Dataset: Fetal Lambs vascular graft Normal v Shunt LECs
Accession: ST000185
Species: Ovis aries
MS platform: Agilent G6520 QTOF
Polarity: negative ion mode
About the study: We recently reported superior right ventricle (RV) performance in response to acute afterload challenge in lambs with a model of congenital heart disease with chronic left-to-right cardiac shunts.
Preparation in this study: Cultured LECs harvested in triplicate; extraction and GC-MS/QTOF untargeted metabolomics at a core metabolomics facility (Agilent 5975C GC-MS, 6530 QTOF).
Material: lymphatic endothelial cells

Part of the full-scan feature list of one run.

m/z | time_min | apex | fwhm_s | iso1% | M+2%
266.804 | 9.18 | 5.2e4 | 166 | - | -
678.504 | 9.18 | 1.4e4 | 166 | - | -
734.467 | 9.18 | 9.0e3 | 166 | - | -
794.422 | 9.20 | 2.6e4 | 166 | 25 | -
764.444 | 9.20 | 5.2e3 | 166 | - | -
1145.170 | 9.20 | 5.1e3 | 166 | - | -
1090.206 | 9.20 | 4.7e3 | 165 | 42 | -
270.798 | 9.21 | 5.2e4 | 166 | - | -
502.631 | 9.21 | 3.0e4 | 166 | - | -
272.795 | 9.21 | 1.7e4 | 166 | - | -
506.625 | 9.21 | 1.1e4 | 166 | - | -
328.756 | 9.23 | 1.8e4 | 166 | - | -
618.549 | 9.23 | 1.7e4 | 166 | - | -
208.845 | 9.23 | 1.1e4 | 166 | - | -
790.429 | 9.23 | 8.1e3 | 166 | - | -
910.341 | 9.23 | 7.8e3 | 166 | - | -
620.546 | 9.25 | 1.7e4 | 166 | 18 | -
1084.223 | 9.25 | 4.7e3 | 166 | 86 | -
676.508 | 9.26 | 1.2e4 | 166 | - | -
972.292 | 9.26 | 8.3e3 | 166 | 39 | -
448.667 | 9.26 | 6.9e3 | 166 | - | -
152.884 | 9.28 | 2.2e4 | 199 | - | -
564.584 | 9.28 | 1.6e4 | 166 | - | -
1146.168 | 9.28 | 7.4e3 | 165 | - | -
822.406 | 9.28 | 5.0e3 | 166 | - | -
824.401 | 9.30 | 6.6e3 | 165 | - | -
1032.247 | 9.30 | 5.6e3 | 166 | 33 | 53
444.673 | 9.31 | 2.5e4 | 166 | - | -
914.333 | 9.31 | 6.2e3 | 166 | - | -
823.403 | 9.31 | 6.1e3 | 165 | - | -
735.467 | 9.31 | 5.2e3 | 165 | - | -
1058.232 | 9.31 | 5.0e3 | 165 | - | -
384.717 | 9.33 | 9.3e3 | 165 | - | -
793.436 | 9.33 | 6.0e3 | 165 | - | -
648.527 | 9.33 | 5.9e3 | 165 | - | -
850.386 | 9.33 | 5.8e3 | 165 | - | -
649.526 | 9.33 | 5.7e3 | 166 | - | -
500.634 | 9.35 | 2.3e4 | 166 | - | -
1147.166 | 9.35 | 4.7e3 | 165 | - | -
852.381 | 9.36 | 9.7e3 | 166 | - | -
172.830 | 9.36 | 9.4e3 | 122 | - | -
386.715 | 9.36 | 9.2e3 | 166 | - | -
1059.234 | 9.36 | 5.2e3 | 165 | - | -
268.801 | 9.38 | 8.1e4 | 166 | - | -
330.753 | 9.38 | 7.7e3 | 166 | - | -
999.277 | 9.38 | 5.5e3 | 165 | - | -
647.529 | 9.38 | 4.8e3 | 166 | - | -
970.296 | 9.40 | 1.1e4 | 165 | - | -
1028.254 | 9.40 | 9.7e3 | 166 | 53 | -
1086.214 | 9.40 | 7.6e3 | 165 | 65 | 104
1026.258 | 9.40 | 7.3e3 | 166 | 60 | -
825.400 | 9.40 | 5.6e3 | 166 | - | -
966.304 | 9.40 | 4.9e3 | 162 | - | -
998.279 | 9.40 | 4.8e3 | 165 | - | -
1057.238 | 9.40 | 4.8e3 | 166 | - | -
941.318 | 9.40 | 4.7e3 | 166 | 87 | -
324.762 | 9.41 | 1.2e4 | 165 | - | -
622.543 | 9.41 | 1.0e4 | 166 | - | -
968.299 | 9.41 | 8.6e3 | 166 | - | -
556.596 | 9.41 | 7.1e3 | 166 | - | -
1144.174 | 9.41 | 6.5e3 | 166 | - | -
766.441 | 9.41 | 5.8e3 | 166 | - | -
679.503 | 9.41 | 5.2e3 | 166 | - | -
442.676 | 9.43 | 2.2e4 | 166 | - | -
856.374 | 9.43 | 6.2e3 | 166 | - | -
881.363 | 9.43 | 5.3e3 | 117 | - | -
765.444 | 9.45 | 6.7e3 | 165 | - | -
677.507 | 9.45 | 6.0e3 | 165 | - | -
388.712 | 9.45 | 5.4e3 | 166 | - | -
1148.165 | 9.45 | 5.3e3 | 165 | 58 | -
737.463 | 9.45 | 5.0e3 | 166 | - | -
1030.250 | 9.46 | 9.0e3 | 165 | - | -
680.501 | 9.48 | 9.5e3 | 166 | - | -
616.551 | 9.48 | 9.3e3 | 167 | - | -
150.886 | 9.50 | 2.2e4 | 166 | - | -
446.670 | 9.50 | 1.6e4 | 166 | - | -
440.679 | 9.51 | 9.3e3 | 165 | - | -
767.441 | 9.55 | 5.1e3 | 162 | - | -
853.380 | 9.61 | 6.0e3 | 166 | - | -
154.062 | 10.01 | 1.1e4 | 27 | 12 | -
956.975 | 10.03 | 4.2e4 | 127 | - | -
955.974 | 10.15 | 2.2e5 | 127 | - | -
957.970 | 10.15 | 7.3e4 | 127 | 19 | -
855.978 | 10.15 | 7.7e3 | 125 | 20 | 35
160.842 | 10.18 | 9.5e3 | 71 | - | -
162.839 | 10.18 | 8.4e3 | 72 | - | -
1033.988 | 10.18 | 7.3e3 | 110 | 31 | -
218.103 | 10.20 | 4.7e4 | 7 | 10 | -
197.808 | 10.21 | 2.0e4 | 56 | - | -
195.811 | 10.21 | 1.7e4 | 55 | - | -
199.805 | 10.21 | 9.7e3 | 53 | - | -
187.041 | 10.21 | 5.1e3 | 7 | - | -
276.062 | 10.21 | 4.8e3 | 6 | - | -
146.983 | 10.23 | 1.8e4 | 7 | - | -
1010.026 | 10.23 | 6.1e3 | 15 | - | -
966.003 | 10.25 | 2.0e5 | 10 | 21 | -
185.994 | 10.25 | 4.4e4 | 8 | 6 | 34
148.981 | 10.25 | 6.2e3 | 7 | - | -
240.049 | 10.26 | 3.8e4 | 4 | - | -
102.957 | 10.26 | 9.2e3 | 6 | - | -
89.025 | 10.26 | 5.5e3 | 6 | - | -
171.027 | 10.28 | 9.3e3 | 10 | - | -
157.012 | 10.28 | 8.1e3 | 5 | - | -
125.873 | 10.28 | 6.1e3 | 41 | - | -
128.035 | 10.30 | 2.1e5 | 15 | 6 | 1
196.022 | 10.30 | 3.2e4 | 9 | 8 | -
150.017 | 10.30 | 1.0e4 | 15 | - | -
358.996 | 10.30 | 9.0e3 | 73 | - | -
276.994 | 10.30 | 6.3e3 | 75 | - | -
348.965 | 10.30 | 5.2e3 | 13 | - | -
116.972 | 10.31 | 2.0e4 | 21 | - | -
118.969 | 10.31 | 7.1e3 | 20 | - | -
360.027 | 10.31 | 6.4e3 | 11 | - | -
430.968 | 10.31 | 4.7e3 | 16 | - | -
279.060 | 10.33 | 1.9e4 | 11 | 15 | -
442.033 | 10.33 | 8.4e3 | 10 | - | -
280.978 | 10.33 | 4.9e3 | 19 | - | -
210.038 | 10.35 | 6.0e4 | 12 | 9 | -
292.039 | 10.35 | 9.1e3 | 11 | - | -
362.981 | 10.35 | 7.8e3 | 17 | - | -
524.031 | 10.35 | 5.9e3 | 11 | - | -
456.044 | 10.36 | 1.4e4 | 10 | 17 | -
374.041 | 10.36 | 1.4e4 | 11 | 15 | -
538.043 | 10.36 | 9.7e3 | 11 | 20 | -
314.023 | 10.36 | 6.7e3 | 12 | - | -
232.020 | 10.36 | 6.3e3 | 13 | - | -
606.028 | 10.36 | 5.5e3 | 10 | - | -
526.986 | 10.36 | 4.8e3 | 16 | - | -
444.984 | 10.38 | 6.6e3 | 15 | - | -
620.043 | 10.38 | 6.1e3 | 12 | - | -
469.029 | 10.41 | 3.6e4 | 59 | - | -
701.018 | 10.41 | 8.0e3 | 56 | - | -
455.013 | 10.45 | 2.3e4 | 66 | - | -
633.034 | 10.45 | 1.3e4 | 53 | 21 | -
715.034 | 10.45 | 8.3e3 | 48 | - | -
305.023 | 10.46 | 4.3e4 | 68 | - | -
551.032 | 10.46 | 2.3e4 | 55 | - | -
619.018 | 10.46 | 1.2e4 | 57 | - | -
387.026 | 10.48 | 5.4e4 | 64 | 12 | 3
537.016 | 10.48 | 1.7e4 | 63 | - | -
373.010 | 10.50 | 2.9e4 | 71 | - | -
820.999 | 10.50 | 5.1e3 | 57 | - | -
141.017 | 10.51 | 2.8e5 | 76 | - | -
223.020 | 10.53 | 2.8e4 | 72 | - | -
656.996 | 10.53 | 1.0e4 | 64 | - | -
470.032 | 10.53 | 5.0e3 | 54 | - | -
413.001 | 10.56 | 8.3e3 | 77 | - | -
830.947 | 10.56 | 5.1e3 | 66 | 35 | -
738.998 | 10.58 | 7.1e3 | 61 | - | -
600.969 | 10.58 | 6.4e3 | 74 | - | -
306.026 | 10.58 | 4.9e3 | 61 | - | -
291.007 | 10.60 | 2.0e4 | 72 | - | -
574.993 | 10.63 | 1.3e4 | 70 | 18 | -
209.004 | 10.63 | 1.1e4 | 75 | - | -
642.980 | 10.63 | 9.4e3 | 69 | - | -
614.982 | 10.63 | 7.4e3 | 70 | 21 | -
410.987 | 10.65 | 2.0e4 | 102 | - | -
492.990 | 10.65 | 1.4e4 | 73 | - | -
724.982 | 10.65 | 8.5e3 | 65 | - | -
666.942 | 10.65 | 5.5e3 | 75 | - | -
59.014 | 10.66 | 5.7e4 | 81 | - | -
509.018 | 10.68 | 1.0e4 | 70 | - | -
710.966 | 10.68 | 5.0e3 | 69 | - | -
263.016 | 10.70 | 6.7e3 | 86 | - | -
605.002 | 10.70 | 5.7e3 | 68 | - | -
806.987 | 10.71 | 1.1e4 | 87 | - | -
478.974 | 10.71 | 1.0e4 | 77 | - | -
680.956 | 10.71 | 5.1e3 | 68 | - | -
127.001 | 10.73 | 7.1e4 | 85 | 5 | -
440.998 | 10.73 | 8.4e3 | 73 | 15 | -
696.981 | 10.73 | 6.1e3 | 68 | - | -
748.945 | 10.73 | 5.7e3 | 68 | 33 | -
345.015 | 10.75 | 2.0e4 | 75 | - | -
762.959 | 10.76 | 4.8e3 | 67 | - | -
628.966 | 10.76 | 4.7e3 | 70 | - | -
560.978 | 10.81 | 1.1e4 | 72 | - | -
427.017 | 10.83 | 1.4e4 | 72 | - | -
330.999 | 10.83 | 8.6e3 | 89 | - | -
273.128 | 10.83 | 6.4e3 | 26 | 22 | -
495.004 | 10.86 | 6.8e3 | 72 | - | -
523.001 | 10.93 | 7.2e3 | 71 | - | -
142.020 | 10.94 | 1.3e4 | 76 | - | -
682.971 | 10.94 | 5.8e3 | 68 | - | -
263.013 | 11.38 | 5.6e3 | 9 | - | -
112.986 | 11.39 | 9.3e3 | 110 | - | -
175.043 | 11.39 | 9.0e3 | 68 | - | -
396.971 | 11.46 | 1.3e4 | 104 | - | -
382.959 | 11.46 | 4.8e3 | 73 | - | -
546.963 | 11.46 | 4.7e3 | 75 | - | -
518.966 | 11.49 | 6.2e3 | 103 | - | -
532.980 | 11.51 | 6.6e3 | 101 | - | -
584.938 | 11.54 | 5.0e3 | 90 | 23 | -
450.978 | 11.56 | 7.6e3 | 124 | - | -
436.963 | 11.56 | 6.1e3 | 70 | - | -
328.984 | 11.58 | 2.2e4 | 167 | - | -
314.968 | 11.58 | 1.3e4 | 123 | 10 | -
502.934 | 11.58 | 5.0e3 | 66 | - | -
434.947 | 11.63 | 7.8e3 | 121 | - | -
308.098 | 11.66 | 9.0e3 | 16 | - | -
354.960 | 11.66 | 6.3e3 | 69 | - | -
232.965 | 11.68 | 1.1e4 | 80 | - | -
246.981 | 11.71 | 2.5e4 | 155 | - | -
368.976 | 11.71 | 9.9e3 | 122 | - | -
272.958 | 11.73 | 6.3e3 | 70 | - | -
516.949 | 11.74 | 5.2e3 | 65 | - | -
460.923 | 11.78 | 4.6e3 | 76 | - | -
181.009 | 11.79 | 6.4e3 | 205 | - | -
338.929 | 11.81 | 6.3e3 | 65 | - | -
188.939 | 11.84 | 2.5e4 | 48 | - | -
204.970 | 11.84 | 9.4e3 | 51 | - | -
256.924 | 11.84 | 6.8e3 | 49 | - | -
392.936 | 11.84 | 5.6e3 | 126 | - | -
420.932 | 11.86 | 6.2e3 | 66 | - | -
151.026 | 11.88 | 3.0e4 | 23 | 9 | -
352.944 | 11.89 | 9.4e3 | 130 | - | -
718.760 | 11.93 | 6.2e3 | 43 | 23 | -
173.104 | 11.93 | 5.6e3 | 35 | - | -
930.688 | 11.94 | 8.2e3 | 42 | 17 | -
824.724 | 11.98 | 1.1e4 | 41 | - | -
286.973 | 12.04 | 1.2e4 | 130 | - | -
167.021 | 12.29 | 1.2e4 | 22 | - | -
168.023 | 12.43 | 4.7e4 | 6 | - | -
175.038 | 12.43 | 4.9e3 | 6 | - | -
132.029 | 12.49 | 7.4e3 | 18 | - | -
154.009 | 12.49 | 5.0e3 | 7 | - | -
966.001 | 12.54 | 9.3e4 | 150 | 24 | -
955.971 | 12.54 | 1.1e4 | 285 | - | -
250.031 | 12.58 | 1.6e4 | 24 | - | -
355.994 | 12.58 | 5.5e3 | 27 | - | -
313.984 | 12.59 | 1.0e4 | 23 | - | -
359.043 | 12.59 | 9.7e3 | 9 | 14 | -
504.999 | 12.59 | 5.1e3 | 8 | - | -
146.046 | 12.61 | 8.9e4 | 11 | 7 | -
168.027 | 12.61 | 6.3e4 | 12 | 8 | 1
128.034 | 12.61 | 1.5e4 | 22 | - | -
485.919 | 12.61 | 1.3e4 | 23 | 14 | -
208.020 | 12.61 | 9.6e3 | 23 | - | -
419.948 | 12.61 | 8.5e3 | 22 | - | -
236.015 | 12.61 | 6.4e3 | 29 | - | -
570.970 | 12.61 | 5.9e3 | 10 | 18 | -
465.006 | 12.61 | 5.4e3 | 11 | 17 | -
676.936 | 12.61 | 5.3e3 | 10 | - | -
337.062 | 12.61 | 5.1e3 | 9 | - | -
273.992 | 12.63 | 1.8e4 | 23 | 8 | -
379.955 | 12.63 | 1.2e4 | 23 | 10 | -
591.884 | 12.63 | 9.5e3 | 25 | 17 | -
290.022 | 12.63 | 5.5e3 | 26 | - | -
525.912 | 12.64 | 7.1e3 | 24 | - | -
697.849 | 12.66 | 6.2e3 | 27 | 19 | -
909.777 | 12.68 | 9.4e3 | 34 | - | -
182.043 | 12.76 | 6.1e3 | 14 | - | -
256.923 | 12.76 | 5.7e3 | 70 | - | -
204.970 | 13.08 | 1.1e4 | 80 | - | -
416.895 | 13.13 | 5.5e3 | 64 | - | -
227.101 | 13.13 | 5.0e3 | 29 | 12 | -
221.017 | 13.13 | 4.9e3 | 45 | - | -
462.990 | 13.13 | 4.6e3 | 37 | - | -
145.098 | 13.14 | 4.8e4 | 32 | - | -
758.752 | 13.14 | 5.1e3 | 62 | - | -
167.080 | 13.18 | 6.9e3 | 30 | 13 | -
185.091 | 13.18 | 6.3e3 | 28 | - | -
376.905 | 13.19 | 7.4e3 | 73 | 13 | -
502.978 | 13.21 | 4.7e3 | 34 | - | -
176.984 | 13.28 | 6.5e3 | 154 | - | -
221.015 | 13.31 | 4.7e3 | 11 | - | -
864.716 | 13.33 | 5.7e3 | 67 | - | -
310.934 | 13.36 | 8.0e3 | 90 | - | -
738.756 | 13.38 | 5.7e3 | 64 | - | -
824.723 | 13.39 | 3.3e4 | 69 | - | -
930.688 | 13.39 | 2.3e4 | 67 | - | -
718.759 | 13.39 | 1.7e4 | 65 | - | -
579.810 | 13.39 | 7.2e3 | 67 | - | -
221.019 | 13.41 | 5.3e3 | 5 | - | -
1036.651 | 13.44 | 1.0e4 | 63 | - | -
685.773 | 13.44 | 6.4e3 | 64 | - | -
665.777 | 13.46 | 8.3e3 | 64 | - | -
632.792 | 13.46 | 6.9e3 | 66 | - | -
612.795 | 13.48 | 3.0e4 | 77 | 9 | -
270.942 | 13.48 | 1.3e4 | 138 | 7 | -
771.742 | 13.48 | 5.8e3 | 62 | - | -
791.738 | 13.48 | 4.7e3 | 61 | - | -
546.823 | 13.49 | 9.5e3 | 84 | - | -
970.680 | 13.49 | 7.5e3 | 67 | - | -
367.881 | 13.51 | 9.1e3 | 76 | 26 | -
559.813 | 13.53 | 7.6e3 | 67 | - | -
506.831 | 13.54 | 2.2e4 | 88 | 8 | -
347.885 | 13.58 | 1.4e4 | 79 | - | -
440.859 | 13.61 | 2.1e4 | 90 | - | -
400.867 | 13.63 | 6.6e4 | 88 | - | -
294.903 | 13.69 | 5.4e4 | 104 | 6 | -
188.939 | 13.76 | 8.3e4 | 112 | 3 | -
334.895 | 13.79 | 3.3e4 | 102 | - | -
228.931 | 13.81 | 2.2e4 | 110 | - | -
255.233 | 14.04 | 5.9e3 | 734 | - | -
122.967 | 14.24 | 1.9e4 | 117 | - | -
221.018 | 14.53 | 5.3e3 | 20 | - | -
373.921 | 14.64 | 5.2e3 | 13 | 8 | -
161.993 | 14.68 | 9.8e3 | 12 | - | -
267.957 | 14.68 | 6.6e3 | 14 | - | -
78.959 | 14.68 | 5.3e3 | 14 | - | -
140.012 | 14.69 | 2.1e4 | 12 | - | -
221.017 | 14.81 | 4.9e3 | 13 | - | -
328.057 | 14.89 | 1.1e4 | 15 | 13 | -
306.076 | 14.93 | 2.7e4 | 15 | 13 | 8
350.039 | 14.93 | 5.0e3 | 15 | 18 | -
350.869 | 15.04 | 6.2e3 | 62 | 6 | -
416.839 | 15.09 | 7.1e3 | 82 | - | -
248.972 | 15.09 | 5.8e3 | 160 | - | -
526.165 | 15.21 | 6.2e3 | 10 | 29 | -
244.905 | 15.24 | 6.2e3 | 66 | - | -
375.030 | 15.28 | 1.0e4 | 16 | 23 | -
353.048 | 15.29 | 6.6e4 | 17 | 22 | 8
432.815 | 15.29 | 5.0e3 | 54 | - | -
310.877 | 15.33 | 1.1e4 | 65 | 5 | -
391.004 | 15.34 | 6.8e3 | 18 | - | -
329.030 | 15.41 | 6.1e3 | 10 | - | -
229.135 | 15.43 | 1.1e4 | 10 | 17 | -
373.083 | 15.43 | 7.4e3 | 10 | 22 | -
307.111 | 15.44 | 4.0e4 | 11 | 18 | -
138.941 | 15.49 | 7.7e3 | 65 | - | -
204.913 | 15.56 | 2.4e4 | 68 | - | -
161.045 | 15.56 | 4.9e3 | 9 | - | -
220.888 | 15.58 | 8.7e3 | 54 | - | -
326.851 | 15.59 | 7.6e3 | 52 | - | -
613.138 | 15.64 | 7.6e3 | 13 | 29 | 9
133.014 | 15.68 | 1.6e4 | 10 | 6 | -
117.019 | 15.68 | 1.6e4 | 10 | 7 | -
139.001 | 15.68 | 8.8e3 | 9 | 7 | -
300.048 | 15.69 | 6.6e3 | 11 | 14 | -
672.019 | 15.81 | 1.0e4 | 12 | 22 | 19
687.994 | 15.83 | 1.6e4 | 11 | 23 | 12
709.980 | 15.83 | 5.9e3 | 10 | - | -
658.026 | 15.83 | 5.1e3 | 7 | 42 | -
639.048 | 15.83 | 4.8e3 | 9 | 44 | -
606.074 | 15.84 | 2.0e5 | 11 | 20 | 5
628.056 | 15.84 | 9.1e4 | 10 | 19 | 5
644.029 | 15.84 | 3.8e4 | 10 | 23 | 13
650.038 | 15.84 | 2.7e4 | 11 | 22 | 6
666.011 | 15.84 | 2.6e4 | 11 | 23 | 14
563.067 | 15.84 | 1.5e4 | 11 | 22 | -
282.038 | 15.84 | 1.2e4 | 15 | 13 | -
636.044 | 15.84 | 8.0e3 | 8 | 39 | -
647.034 | 15.84 | 7.9e3 | 8 | - | -
703.969 | 15.84 | 6.8e3 | 11 | 29 | -
302.533 | 15.86 | 1.2e4 | 12 | 28 | -
494.046 | 15.86 | 6.5e3 | 11 | 17 | -
681.985 | 15.86 | 5.7e3 | 10 | 30 | 23
726.016 | 15.93 | 7.5e3 | 7 | - | -
748.003 | 15.93 | 7.0e3 | 7 | - | -
763.976 | 15.93 | 6.8e3 | 7 | 29 | 21
565.046 | 15.94 | 1.4e4 | 21 | 19 | 8
224.906 | 15.98 | 6.1e3 | 23 | - | -
158.933 | 15.99 | 4.7e3 | 36 | - | -
240.880 | 16.01 | 8.2e3 | 38 | - | -
165.019 | 16.04 | 1.4e4 | 20 | 10 | -
121.029 | 16.06 | 2.1e4 | 18 | - | -
259.022 | 16.09 | 1.8e4 | 14 | 9 | 4
260.874 | 16.09 | 9.2e3 | 27 | - | -
216.984 | 16.13 | 8.3e3 | 12 | - | -
118.942 | 16.14 | 4.0e4 | 37 | - | -
256.855 | 16.14 | 4.8e3 | 8 | - | -
276.847 | 16.21 | 1.3e4 | 35 | - | -
374.814 | 16.26 | 6.2e3 | 31 | - | -
265.042 | 16.28 | 1.7e4 | 16 | - | -
363.009 | 16.29 | 7.1e3 | 16 | - | -
434.753 | 16.31 | 4.7e3 | 34 | - | -
472.783 | 16.33 | 5.1e3 | 27 | - | -
336.857 | 16.34 | 5.3e3 | 29 | - | -
174.928 | 16.38 | 8.2e3 | 21 | - | -
256.861 | 16.38 | 5.3e3 | 34 | - | -
216.910 | 16.39 | 3.7e4 | 30 | 3 | 12
232.884 | 16.39 | 1.9e4 | 23 | - | -
352.833 | 16.39 | 5.1e3 | 26 | - | -
96.962 | 16.41 | 7.8e3 | 26 | - | -
488.755 | 16.41 | 5.6e3 | 23 | - | -
292.822 | 16.43 | 9.8e3 | 30 | - | -
252.908 | 16.43 | 5.7e3 | 19 | - | -
134.916 | 16.44 | 3.3e4 | 35 | - | -
136.914 | 16.44 | 5.1e3 | 30 | - | -
390.789 | 16.44 | 4.9e3 | 26 | - | -
420.995 | 16.49 | 7.0e3 | 5 | - | -
322.043 | 16.49 | 4.8e3 | 8 | - | -
444.023 | 16.51 | 2.5e4 | 6 | 13 | 6
323.028 | 16.53 | 2.6e4 | 8 | 12 | -
466.007 | 16.53 | 1.1e4 | 8 | 17 | -
481.981 | 16.53 | 9.2e3 | 8 | 18 | 23
346.055 | 16.54 | 1.5e5 | 8 | 13 | 2
165.019 | 16.54 | 1.1e5 | 8 | 9 | 1
384.011 | 16.54 | 1.2e4 | 8 | - | -
134.047 | 16.54 | 1.1e4 | 9 | 12 | -
503.963 | 16.54 | 5.0e3 | 8 | - | -
121.029 | 16.56 | 1.8e5 | 8 | 8 | 1
368.037 | 16.56 | 1.4e4 | 8 | 16 | -
77.040 | 16.56 | 1.2e4 | 8 | 6 | -
187.001 | 16.56 | 4.8e3 | 7 | - | -
118.950 | 16.66 | 5.0e3 | 47 | - | -
220.897 | 16.69 | 7.5e3 | 31 | - | -
236.874 | 16.69 | 5.3e3 | 6 | - | -
78.959 | 16.84 | 9.6e3 | 91 | - | -
236.879 | 16.86 | 6.8e3 | 22 | - | -
